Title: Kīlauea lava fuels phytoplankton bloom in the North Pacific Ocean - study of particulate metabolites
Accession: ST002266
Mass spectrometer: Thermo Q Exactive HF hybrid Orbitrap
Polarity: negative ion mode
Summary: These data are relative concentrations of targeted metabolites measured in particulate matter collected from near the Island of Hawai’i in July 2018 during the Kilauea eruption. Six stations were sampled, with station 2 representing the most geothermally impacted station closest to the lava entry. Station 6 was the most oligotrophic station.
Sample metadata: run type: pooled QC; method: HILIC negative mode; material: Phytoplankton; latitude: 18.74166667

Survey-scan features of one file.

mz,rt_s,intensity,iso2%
61.987,5,2.4e7,-
80.964,5,7.7e6,-
72.992,5,3.6e6,-
107.035,5,1.6e6,-
74.993,5,1.6e6,-
115.920,5,1.3e6,-
73.028,5,9.4e5,-
87.044,5,6.4e5,-
96.008,5,5.2e5,-
115.003,5,4.1e5,-
101.060,5,4.0e5,-
122.035,7,6.8e5,-
116.928,8,7.6e7,-
66.009,8,7.5e7,-
135.944,8,3.9e7,-
137.940,8,1.5e7,-
125.928,8,1.1e7,-
117.928,8,8.9e6,-
106.040,8,6.3e6,-
114.935,8,5.7e6,-
91.029,8,4.6e6,-
99.925,8,3.6e6,-
114.933,8,3.4e6,-
109.040,8,3.4e6,-
68.013,8,2.8e6,-
105.045,8,2.5e6,-
120.056,8,2.5e6,-
109.941,8,2.5e6,-
85.003,8,2.4e6,-
83.024,8,2.3e6,-
82.029,8,2.3e6,-
65.013,8,2.2e6,-
118.926,8,1.9e6,-
86.024,8,1.7e6,-
82.040,8,1.3e6,-
96.959,8,1.2e6,-
98.024,8,1.2e6,-
99.019,8,1.2e6,-
145.051,8,1.1e6,-
123.055,8,1.1e6,-
67.029,8,1.1e6,-
94.029,8,1.1e6,-
87.008,8,9.2e5,-
95.024,8,9.2e5,-
92.024,8,8.2e5,-
97.040,8,6.7e5,-
157.051,8,5.9e5,-
75.008,8,5.3e5,-
85.028,8,5.1e5,-
111.019,8,4.9e5,-
69.008,8,4.9e5,-
112.039,8,4.6e5,-
100.039,8,4.6e5,-
72.008,8,4.3e5,-
71.013,8,4.1e5,-
110.024,8,4.0e5,-
111.055,8,3.9e5,-
110.035,8,3.7e5,-
113.035,8,3.6e5,-
212.075,10,1.8e8,4
156.012,10,8.6e6,-
226.054,10,5.9e5,-
141.000,10,4.0e5,-
294.831,10,2.6e6,9
60.008,10,1.5e6,-
60.983,11,6.5e5,-
60.869,11,4.3e5,-
158.008,12,4.0e5,-
61.987,16,3.5e6,-
195.905,16,5.0e5,-
194.905,17,3.1e6,-
60.983,17,5.1e5,-
61.017,17,3.9e5,-
61.987,20,3.4e6,-
106.040,24,1.9e6,-
107.035,24,5.7e5,-
117.928,25,9.5e5,-
61.001,25,6.8e5,-
272.884,26,3.7e5,-
60.983,27,5.8e5,-
61.987,27,3.3e6,-
61.115,27,4.9e5,-
214.080,31,3.8e5,-
60.983,33,6.4e5,-
61.115,43,3.9e5,-
61.001,44,6.4e5,-
61.987,46,3.2e6,-
61.115,48,4.0e5,-
60.869,48,3.8e5,-
60.983,49,6.2e5,-
60.983,53,5.2e5,-
61.987,57,3.2e6,-
106.040,58,7.0e5,-
61.115,58,4.3e5,-
60.870,58,3.8e5,-
61.017,59,4.6e5,-
60.967,60,3.9e5,-
106.040,65,1.1e6,-
60.983,65,6.6e5,-
61.987,68,2.9e6,-
93.033,71,3.7e5,-
106.040,72,5.9e5,-
61.017,72,5.3e5,-
60.983,76,7.3e5,-
306.187,84,3.7e5,-
61.987,92,2.9e6,-
283.265,93,1.3e6,-
255.233,95,1.5e6,-
144.964,95,5.1e5,-
277.145,95,4.9e5,-
227.201,96,3.7e5,-
376.217,97,5.6e5,-
293.176,98,7.8e5,-
199.170,99,5.8e5,-
171.138,103,5.7e5,-
186.154,103,5.7e5,-
210.059,105,4.7e5,-
93.033,105,4.2e5,-
61.987,106,3.1e6,-
172.139,106,1.3e6,-
61.115,106,4.2e5,-
157.123,107,1.1e6,-
87.044,108,3.9e5,-
61.987,112,3.1e6,-
76.969,112,1.1e6,-
60.983,112,6.6e5,-
143.107,113,6.8e5,-
61.114,113,3.7e5,-
277.910,114,4.3e5,-
276.911,114,3.8e5,-
106.040,116,3.2e6,-
83.024,116,8.1e5,-
107.035,116,8.1e5,-
91.029,116,3.6e5,-
60.983,119,6.0e5,-
249.977,120,7.0e5,-
129.091,121,3.8e5,-
61.987,122,3.3e6,-
207.012,123,3.7e5,-
61.001,125,6.2e5,-
61.115,125,4.2e5,-
60.869,125,3.8e5,-
60.983,126,6.0e5,-
61.987,127,2.8e6,-
61.017,127,6.5e5,-
383.097,129,5.2e5,-
115.075,134,1.8e6,-
91.021,135,5.1e6,3
74.990,135,7.0e5,-
237.125,136,1.7e6,-
106.040,136,1.1e6,-
61.115,136,4.4e5,-
60.869,136,4.2e5,-
620.994,136,4.1e5,-
265.158,136,3.8e5,-
101.060,138,5.1e5,-
60.967,139,3.7e5,-
170.996,140,4.6e5,-
166.054,142,4.3e6,-
61.987,142,3.4e6,-
60.983,144,6.3e5,-
61.987,146,3.2e6,-
60.869,148,4.6e5,-
60.983,151,6.5e5,-
60.008,155,1.4e6,-
61.115,155,4.7e5,-
106.040,156,5.9e5,-
61.000,158,6.4e5,-
61.987,159,2.9e6,-
60.983,163,5.8e5,-
61.987,165,3.0e6,-
106.040,167,4.2e5,-
60.869,170,4.0e5,-
61.115,170,3.8e5,-
61.001,176,3.8e5,-
116.933,178,4.2e5,-
106.040,180,3.9e5,-
61.115,181,4.2e5,-
60.870,181,3.9e5,-
124.990,183,2.8e6,5
96.959,183,1.8e6,-
61.987,184,2.9e6,-
60.983,186,6.0e5,-
60.983,191,6.4e5,-
61.987,193,2.8e6,-
61.017,193,4.4e5,-
248.973,197,3.1e7,-
61.001,197,6.1e5,-
60.983,198,5.5e5,-
106.040,202,6.0e5,-
61.987,203,2.9e6,-
60.983,212,6.4e5,-
61.017,212,4.6e5,-
106.040,214,4.4e5,-
61.115,218,4.1e5,-
169.069,222,4.5e5,-
61.987,227,2.9e6,-
60.983,228,6.3e5,-
61.001,228,4.5e5,-
60.983,238,6.0e5,-
